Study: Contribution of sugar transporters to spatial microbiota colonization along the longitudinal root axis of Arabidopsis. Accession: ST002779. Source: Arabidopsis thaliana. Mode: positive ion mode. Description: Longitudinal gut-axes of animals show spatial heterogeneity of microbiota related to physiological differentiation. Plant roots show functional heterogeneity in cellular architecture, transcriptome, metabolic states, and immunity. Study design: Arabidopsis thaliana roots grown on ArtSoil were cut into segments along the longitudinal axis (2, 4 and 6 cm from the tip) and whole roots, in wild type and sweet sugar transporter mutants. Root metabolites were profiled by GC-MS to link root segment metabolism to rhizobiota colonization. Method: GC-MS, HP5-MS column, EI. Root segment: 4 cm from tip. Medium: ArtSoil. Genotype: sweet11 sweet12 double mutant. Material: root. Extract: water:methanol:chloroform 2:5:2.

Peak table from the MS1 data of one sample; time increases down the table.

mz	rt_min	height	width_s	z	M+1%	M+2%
170.0	5.12	1.9e3	1	-	-	-
227.0	5.12	1.4e3	1	-	-	-
89.0	5.15	6.4e3	1	-	-	-
119.0	5.15	4.7e3	2	-	-	-
160.0	5.15	2.5e3	1	-	-	-
144.0	5.15	1.5e3	2	-	-	-
161.0	5.15	1.1e3	1	-	-	-
116.0	5.15	2.4e3	2	-	-	-
114.0	5.16	1.8e3	2	-	-	-
175.0	5.16	1.1e3	1	-	-	-
99.0	5.16	5.8e3	1	-	-	-
157.0	5.16	4.9e3	1	-	-	-
141.0	5.16	4.9e3	1	-	-	-
111.0	5.16	3.4e3	2	-	-	-
156.0	5.16	2.8e3	2	-	-	-
158.0	5.16	1.3e3	2	-	-	-
237.0	5.17	2.0e3	1	1	25	-
139.0	5.18	2.5e3	2	-	-	-
122.9	5.18	2.1e3	2	-	-	-
81.0	5.18	7.4e3	2	-	-	-
115.0	5.18	4.8e3	2	-	-	-
121.0	5.18	4.7e3	1	-	-	-
96.5	5.18	3.6e3	1	-	-	-
102.0	5.18	3.0e3	4	-	-	-
159.0	5.18	1.4e3	2	-	-	-
129.0	5.22	2.0e3	5	-	-	-
68.0	5.22	1.3e3	2	-	-	-
160.0	5.22	1.1e3	1	-	-	-
221.0	5.22	2.5e3	1	-	-	-
235.0	5.22	1.1e3	1	-	-	-
89.0	5.23	6.6e3	2	-	-	-
99.0	5.23	1.5e3	2	-	-	-
98.0	5.23	1.9e3	2	-	-	-
84.0	5.24	2.8e3	2	-	-	-
142.0	5.25	1.9e3	1	-	-	-
173.1	5.28	3.4e3	1	1	18	-
178.0	5.28	2.2e3	1	-	-	-
205.0	5.29	1.2e3	2	-	-	-
204.1	5.34	8.1e3	1	1	25	15
189.0	5.34	3.7e3	1	-	-	-
